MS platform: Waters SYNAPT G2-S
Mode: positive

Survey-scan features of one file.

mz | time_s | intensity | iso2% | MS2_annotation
751.0920 | 511 | 1.0e4 | - |
501.0635 | 511 | 9.2e3 | - |
376.0500 | 511 | 8.4e3 | - |
626.0766 | 511 | 8.1e3 | - |
186.0872 | 515 | 2.0e5 | - |
136.0617 | 515 | 1.1e5 | - |
402.1249 | 515 | 9.2e4 | 10 |
276.1435 | 515 | 6.3e4 | 6 |
258.1331 | 515 | 3.1e4 | - |
148.0967 | 515 | 2.3e4 | - |
496.3371 | 515 | 2.2e4 | - |
230.1382 | 515 | 1.9e4 | - |
213.0864 | 515 | 9.7e3 | - |
157.0608 | 515 | 9.1e3 | - |
110.0713 | 520 | 9.1e4 | - |
156.0765 | 520 | 3.8e4 | - |
617.3585 | 520 | 2.5e4 | - |
227.1021 | 520 | 1.8e4 | - |
407.2271 | 520 | 1.3e4 | - |
144.0654 | 520 | 1.2e4 | - |
111.0554 | 520 | 8.6e3 | - |
248.1489 | 524 | 2.2e6 | 1 |
189.0756 | 524 | 9.4e4 | - |
348.1686 | 524 | 3.0e4 | - |
460.1668 | 524 | 2.9e4 | - |
624.2915 | 524 | 2.8e4 | - |
379.1197 | 524 | 2.6e4 | - |
183.0761 | 524 | 2.2e4 | - |
192.1228 | 524 | 2.2e4 | - |
203.0523 | 524 | 2.0e4 | - |
145.0494 | 524 | 1.5e4 | - |
184.0733 | 524 | 9.5e3 | - |
212.1044 | 524 | 8.7e3 | - |
158.0921 | 524 | 8.6e3 | - |
380.0939 | 529 | 3.3e5 | 8 |
364.1202 | 529 | 2.5e5 | 2 | C12H23NNaO10+
615.0866 | 529 | 3.4e4 | 12 |
277.0893 | 529 | 2.4e4 | - |
162.1123 | 529 | 2.3e4 | - |
201.0867 | 529 | 2.0e4 | - |
307.0427 | 529 | 1.8e4 | - |
244.0782 | 529 | 1.4e4 | - |
697.1646 | 529 | 1.2e4 | - |
807.1278 | 529 | 1.2e4 | - |
534.2925 | 529 | 9.1e3 | - |
162.0761 | 529 | 8.6e3 | - |
334.0921 | 529 | 8.4e3 | - |
157.0971 | 532 | 1.1e5 | - |
262.1280 | 532 | 5.3e4 | - |
202.0683 | 532 | 3.5e4 | - |
143.0312 | 532 | 2.1e4 | - |
216.1224 | 532 | 2.0e4 | - |
342.1378 | 532 | 1.5e4 | - |
116.0704 | 532 | 1.4e4 | - |
204.1340 | 536 | 3.5e5 | - |
516.3112 | 536 | 8.9e4 | - |
280.1584 | 536 | 3.7e4 | - |
158.1286 | 536 | 2.3e4 | - |
324.1480 | 536 | 1.4e4 | - |
246.1077 | 536 | 1.2e4 | - |
209.0915 | 536 | 8.7e3 | - |
326.1226 | 536 | 8.1e3 | - |
186.1058 | 541 | 1.8e6 | 3 |
230.0957 | 541 | 8.5e5 | 4 | C9H16N3O2S+
457.1668 | 541 | 3.7e5 | - |
497.1373 | 541 | 3.6e5 | 15 |
268.0511 | 541 | 3.3e5 | 9 |
127.0324 | 541 | 3.0e5 | 3 |
459.1811 | 541 | 2.5e5 | - |
481.1641 | 541 | 2.0e5 | 8 |
252.0772 | 541 | 8.5e4 | 5 |
164.9883 | 541 | 4.1e4 | 11 |
310.1148 | 541 | 3.0e4 | - |
326.1098 | 541 | 2.8e4 | - |
398.0935 | 541 | 2.6e4 | - |
180.9831 | 541 | 2.0e4 | - |
224.0613 | 541 | 1.4e4 | - |
354.1042 | 541 | 1.2e4 | - |
208.0876 | 541 | 1.0e4 | - |
413.1774 | 541 | 8.6e3 | - |
165.0093 | 541 | 8.2e3 | - |
176.1279 | 545 | 1.4e5 | - |
495.1222 | 545 | 1.3e5 | - |
479.1482 | 545 | 5.6e4 | - |
184.0902 | 545 | 5.6e4 | - |
143.0814 | 545 | 1.6e4 | - |
297.1433 | 545 | 1.2e4 | - |
436.0491 | 545 | 1.1e4 | - |
149.0141 | 545 | 1.0e4 | - |
117.0546 | 545 | 8.7e3 | - |
245.1602 | 550 | 6.4e4 | - |
288.2020 | 550 | 1.2e4 | - |
203.1388 | 553 | 3.4e5 | - |
160.0968 | 553 | 1.6e5 | - | C7H14NO3+
357.2485 | 553 | 3.1e4 | - |
241.1542 | 553 | 2.3e4 | - |
100.0757 | 553 | 1.9e4 | - |
594.1574 | 553 | 1.8e4 | 10 |
577.1310 | 553 | 1.7e4 | - |
144.0654 | 553 | 1.5e4 | - |
832.2371 | 553 | 9.0e3 | 75 |
270.0635 | 558 | 1.5e5 | - | C8H16NO7S+
252.0531 | 558 | 7.7e4 | - |
758.2181 | 558 | 1.1e4 | 69 |
417.2440 | 562 | 2.0e5 | - | C17H33N6O6+
138.0219 | 562 | 1.2e4 | - |
283.0618 | 562 | 1.2e4 | - |
453.1548 | 562 | 1.0e4 | - |
510.1924 | 566 | 2.0e4 | - |
176.9344 | 571 | 1.6e4 | - |
363.9855 | 574 | 8.7e5 | 17 |
243.9440 | 574 | 2.1e5 | - |
308.0191 | 574 | 6.4e4 | - |
290.0088 | 574 | 5.9e4 | - |
126.0220 | 574 | 3.7e4 | - |
168.0324 | 574 | 2.0e4 | - |
204.0323 | 574 | 1.5e4 | - |
201.9335 | 574 | 1.4e4 | - |
310.0174 | 574 | 1.0e4 | - |
469.0944 | 579 | 1.9e5 | - |
195.9770 | 579 | 7.5e4 | - |
507.0498 | 579 | 4.1e4 | 17 |
807.1285 | 579 | 1.7e4 | 24 |
137.0457 | 579 | 8.7e3 | - |
165.9665 | 588 | 2.3e5 | - |
263.9430 | 588 | 3.2e4 | - |
361.9192 | 588 | 2.8e4 | - |
401.8539 | 588 | 1.9e4 | - |
557.8723 | 588 | 1.4e4 | - |
499.8300 | 588 | 1.1e4 | - |
695.7845 | 588 | 1.0e4 | - |
597.8062 | 588 | 9.3e3 | - |
200.0679 | 592 | 3.3e4 | - |
626.8251 | 592 | 1.5e4 | - |
833.6960 | 592 | 8.3e3 | - |
176.8752 | 595 | 1.1e6 | 19 |
136.9402 | 595 | 1.4e5 | 12 |
332.8930 | 595 | 9.8e4 | 25 |
234.9166 | 595 | 9.1e4 | - |
372.8278 | 595 | 5.1e4 | - |
470.8039 | 595 | 3.3e4 | - |
666.7574 | 595 | 3.2e4 | 57 |
568.7808 | 595 | 2.7e4 | - |
804.6690 | 595 | 2.6e4 | 82 |
314.7864 | 595 | 2.1e4 | - |
430.8689 | 595 | 2.1e4 | - |
764.7347 | 595 | 2.0e4 | - |
412.7626 | 595 | 1.7e4 | - |
236.9150 | 595 | 1.7e4 | - |
374.8261 | 595 | 1.7e4 | - |
530.8439 | 595 | 1.6e4 | - |
608.7153 | 595 | 1.5e4 | - |
290.8824 | 595 | 1.4e4 | - |
766.7320 | 595 | 1.4e4 | - |
706.6924 | 595 | 1.4e4 | 71 |
510.7380 | 595 | 1.4e4 | - |
486.8349 | 595 | 1.3e4 | - |
570.7785 | 595 | 1.3e4 | - |
472.8022 | 595 | 1.3e4 | - |
330.8174 | 595 | 1.3e4 | - |
180.8715 | 595 | 1.1e4 | - |
624.7464 | 595 | 9.5e3 | - |
428.7936 | 595 | 9.4e3 | - |
526.7696 | 595 | 9.2e3 | - |
610.7138 | 595 | 9.1e3 | - |
762.6575 | 595 | 8.7e3 | - |
388.8586 | 595 | 8.0e3 | - |
432.8677 | 595 | 7.9e3 | - |
844.6033 | 595 | 7.8e3 | - |
370.7523 | 600 | 1.3e4 | - |
452.6975 | 600 | 1.2e4 | - |
316.7845 | 600 | 7.8e3 | - |
162.1123 | 609 | 2.6e5 | 1 |
447.0228 | 609 | 2.9e4 | - |
371.1118 | 609 | 2.7e4 | - |
103.0389 | 609 | 1.9e4 | - |
409.0671 | 609 | 1.9e4 | - |
190.1436 | 609 | 1.2e4 | - |
189.1231 | 609 | 7.8e3 | - |
786.1607 | 612 | 2.0e5 | - |
824.1166 | 612 | 1.4e5 | - |
348.0690 | 612 | 5.1e4 | - |
615.0866 | 612 | 4.7e4 | 13 |
697.1647 | 612 | 1.7e4 | 19 |
808.1325 | 612 | 9.1e3 | - |
457.1366 | 617 | 7.4e4 | - |
385.1276 | 621 | 3.7e5 | - | C14H21N6O5S+
423.0831 | 621 | 1.6e5 | - |
136.0619 | 621 | 1.4e5 | - |
236.0792 | 621 | 1.2e5 | - |
250.0741 | 621 | 8.6e4 | - |
134.0271 | 621 | 6.3e4 | - |
130.0499 | 621 | 4.7e4 | - |
422.1043 | 621 | 4.4e4 | - |
149.0112 | 621 | 2.5e4 | - |
622.1581 | 621 | 1.4e4 | - |
177.0661 | 621 | 1.0e4 | - |
484.1060 | 621 | 1.0e4 | - |
222.9879 | 625 | 1.2e5 | - |
359.2024 | 625 | 6.4e4 | - |
461.0386 | 625 | 5.0e4 | - |
364.0627 | 625 | 2.3e4 | - |
229.1545 | 625 | 1.5e4 | - |
333.0691 | 625 | 1.3e4 | - |
176.1026 | 625 | 1.3e4 | - |
588.1877 | 630 | 1.1e5 | - |
215.1020 | 630 | 5.9e4 | - |
244.0746 | 630 | 1.6e4 | - |
459.1456 | 630 | 8.5e3 | - |
110.0712 | 633 | 9.7e4 | - |
332.1692 | 633 | 8.3e4 | - |
156.0766 | 633 | 4.5e4 | - |
347.0840 | 633 | 4.1e4 | - |
104.1070 | 633 | 2.0e4 | - |
296.0651 | 633 | 1.9e4 | - |
291.1178 | 633 | 1.1e4 | - |
227.0421 | 633 | 9.6e3 | - |
309.1284 | 633 | 9.6e3 | - |
290.1593 | 638 | 2.3e6 | - |
146.1176 | 638 | 1.2e5 | - |
350.0824 | 638 | 3.9e4 | - |
369.2481 | 638 | 1.4e4 | - |
386.0246 | 638 | 1.1e4 | - |
268.0510 | 638 | 1.0e4 | - |
526.0370 | 642 | 8.2e4 | - |
270.0633 | 642 | 4.7e4 | - |
252.0533 | 642 | 2.7e4 | - |
450.1253 | 642 | 1.7e4 | - |
126.0220 | 642 | 1.4e4 | - |
176.1277 | 642 | 1.4e4 | - |
230.0953 | 642 | 8.6e3 | - |
276.1434 | 647 | 1.2e6 | - |
288.2273 | 647 | 1.6e4 | - |
160.1333 | 651 | 8.1e5 | - |
296.0653 | 651 | 1.7e5 | - |
101.0597 | 651 | 8.1e4 | - |
334.1851 | 651 | 7.9e4 | - |
542.0655 | 651 | 1.5e4 | - |
258.1097 | 654 | 2.4e6 | 1 | C8H21NO6P+
104.1072 | 654 | 1.3e6 | - |
184.0731 | 654 | 1.1e5 | - |
683.9969 | 654 | 6.0e4 | - |
144.0656 | 654 | 4.7e4 | - |
233.1491 | 654 | 1.7e4 | - |
138.0549 | 654 | 1.4e4 | - |
306.1541 | 659 | 3.2e5 | - |
442.9636 | 659 | 1.1e5 | - |
324.1280 | 659 | 5.7e4 | - |
162.0761 | 659 | 3.9e4 | - |
524.0550 | 659 | 3.5e4 | - |
342.1375 | 659 | 3.0e4 | - |
145.0495 | 659 | 2.4e4 | - |
231.0973 | 659 | 2.1e4 | - |
428.0351 | 659 | 1.2e4 | - |
347.1550 | 659 | 1.0e4 | - |
325.1121 | 659 | 1.0e4 | - |
186.0760 | 659 | 8.4e3 | - |
381.0781 | 663 | 7.8e5 | 8 |
380.0939 | 663 | 1.5e5 | - |
290.1813 | 663 | 3.6e4 | - |
361.2065 | 663 | 2.2e4 | - |
159.0763 | 663 | 1.4e4 | - |
127.0387 | 663 | 1.1e4 | - |
163.0601 | 663 | 9.6e3 | - |
178.0719 | 663 | 8.3e3 | - |
369.2120 | 668 | 7.1e4 | - |
344.0847 | 668 | 6.8e4 | - |
357.2120 | 668 | 4.9e4 | - |
594.1577 | 668 | 2.6e4 | 6 |
577.1312 | 668 | 2.2e4 | 7 |
130.0497 | 668 | 1.7e4 | - |
421.1200 | 668 | 1.0e4 | - |
348.0693 | 672 | 1.9e6 | 1 |
136.0619 | 672 | 8.3e5 | - | C5H6N5+
386.0246 | 672 | 1.3e5 | - |
370.0509 | 677 | 1.8e5 | - | C10H14N5NaO7P+
392.0325 | 677 | 4.4e4 | - |
305.1091 | 677 | 2.6e4 | - |
631.1457 | 677 | 1.7e4 | - |
234.9973 | 677 | 8.1e3 | - |
198.9739 | 680 | 3.6e5 | - |
365.1040 | 680 | 1.3e5 | 3 |
426.9895 | 680 | 9.1e4 | - | C9H14N2NaO12P2+
124.9374 | 680 | 1.6e4 | - |
176.9929 | 680 | 8.4e3 | - |
238.9663 | 684 | 1.3e5 | - |
164.9297 | 684 | 1.1e5 | - |
369.0055 | 684 | 8.7e4 | - |
347.0238 | 684 | 6.8e4 | - |
260.1709 | 684 | 2.2e4 | - |
305.0833 | 684 | 1.0e4 | - |
280.0919 | 684 | 9.6e3 | - |
128.9534 | 689 | 5.8e5 | - |
104.9924 | 689 | 2.0e5 | - |
186.9950 | 689 | 1.5e5 | - |
292.9586 | 689 | 1.3e5 | - |
268.9976 | 689 | 8.0e4 | - |
186.9116 | 689 | 6.0e4 | - |
644.9294 | 689 | 5.3e4 | - |
562.9267 | 689 | 4.4e4 | - |
668.8909 | 689 | 4.3e4 | - |
750.8932 | 689 | 4.0e4 | - |
480.9245 | 689 | 3.8e4 | - |
446.8443 | 689 | 3.7e4 | - |
586.8878 | 689 | 3.2e4 | - |
250.9484 | 689 | 3.0e4 | - |
808.9345 | 689 | 2.7e4 | - |
504.8850 | 689 | 2.4e4 | - |
605.7900 | 689 | 2.4e4 | - |
602.9193 | 689 | 2.2e4 | - |
496.9554 | 689 | 2.1e4 | - |
774.8546 | 689 | 2.0e4 | - |
692.8516 | 689 | 1.9e4 | - |
144.9273 | 689 | 1.9e4 | - |
520.9164 | 689 | 1.8e4 | - |
610.8489 | 689 | 1.8e4 | - |
332.9511 | 689 | 1.7e4 | - |
716.8125 | 689 | 1.7e4 | - |
626.8802 | 689 | 1.6e4 | - |
634.8102 | 689 | 1.6e4 | - |
414.9518 | 689 | 1.2e4 | - |
740.7748 | 689 | 1.1e4 | - |
200.0400 | 689 | 8.3e3 | - |
316.9197 | 693 | 1.1e5 | - |
398.9219 | 693 | 4.3e4 | - |
234.9171 | 693 | 4.2e4 | - |
256.9790 | 693 | 4.0e4 | - |
274.9095 | 693 | 3.3e4 | - |
142.9480 | 693 | 3.0e4 | - |
268.9143 | 693 | 2.8e4 | - |
438.9143 | 693 | 2.8e4 | - |
206.9402 | 693 | 2.7e4 | - |
340.8808 | 693 | 2.4e4 | - |
356.9119 | 693 | 2.4e4 | - |
552.8075 | 693 | 2.3e4 | - |
422.8828 | 693 | 2.0e4 | - |
228.9222 | 693 | 1.6e4 | - |
544.8776 | 693 | 1.5e4 | - |
462.8750 | 693 | 1.4e4 | - |
528.8460 | 693 | 1.3e4 | - |
658.7719 | 693 | 1.1e4 | - |
568.8392 | 693 | 1.0e4 | - |
650.8418 | 693 | 1.0e4 | - |
226.9037 | 693 | 8.3e3 | - |
380.8728 | 698 | 1.6e4 | - |
486.8363 | 698 | 9.8e3 | - |
381.0775 | 701 | 2.6e4 | - |
681.1907 | 701 | 1.6e4 | - |
807.1284 | 701 | 1.1e4 | - |
364.1201 | 706 | 5.1e5 | 2 | C12H23NNaO10+
380.0938 | 706 | 1.9e5 | 8 |
450.0164 | 706 | 1.2e5 | - |
471.9981 | 706 | 8.5e4 | - |
244.0785 | 706 | 4.1e4 | - |
599.1126 | 706 | 3.7e4 | - |
615.0866 | 706 | 2.9e4 | - |
697.1638 | 706 | 1.3e4 | - |
296.9523 | 706 | 9.0e3 | - |
314.9628 | 706 | 8.3e3 | - |
428.0347 | 710 | 1.1e5 | - |
655.1658 | 710 | 1.1e5 | - |
668.1557 | 714 | 6.1e4 | - |
164.9298 | 714 | 4.3e4 | - |
684.2037 | 714 | 2.3e4 | 23 |
425.1946 | 714 | 1.9e4 | - |
246.0789 | 714 | 8.9e3 | - |
324.1280 | 719 | 3.2e5 | - | C12H22NO9+
306.1174 | 719 | 2.7e5 | - |
342.1385 | 719 | 2.5e5 | - | C12H24NO10+
288.1071 | 719 | 1.3e5 | - |
346.0398 | 719 | 7.8e4 | - |
162.0759 | 719 | 6.9e4 | - |
259.1282 | 719 | 4.2e4 | - |
213.1227 | 719 | 3.9e4 | - |
277.1387 | 719 | 3.7e4 | - |
144.0654 | 719 | 3.6e4 | - |
180.0865 | 719 | 3.5e4 | - |
702.1249 | 719 | 2.9e4 | - |
222.0969 | 719 | 2.8e4 | - |
184.0730 | 719 | 2.6e4 | - |
204.0860 | 719 | 2.6e4 | - |
112.0504 | 719 | 2.4e4 | - |
368.0217 | 719 | 2.3e4 | - |
724.1074 | 719 | 1.3e4 | - |
126.0548 | 719 | 1.2e4 | - |
130.0861 | 719 | 9.4e3 | - |
283.0182 | 723 | 9.2e4 | - |
265.0077 | 723 | 3.3e4 | - |
349.0698 | 723 | 3.0e4 | - |
130.0497 | 723 | 2.4e4 | - |
304.9997 | 723 | 2.2e4 | - |
449.0753 | 728 | 1.1e5 | - |
457.1661 | 728 | 1.3e4 | - |
148.0602 | 728 | 1.0e4 | - |
234.9972 | 728 | 9.8e3 | - |
422.2224 | 731 | 4.7e4 | - |
568.1821 | 731 | 2.0e4 | - |
317.1918 | 731 | 1.6e4 | - |
299.0127 | 736 | 3.4e4 | - |
681.1912 | 736 | 1.4e4 | - |
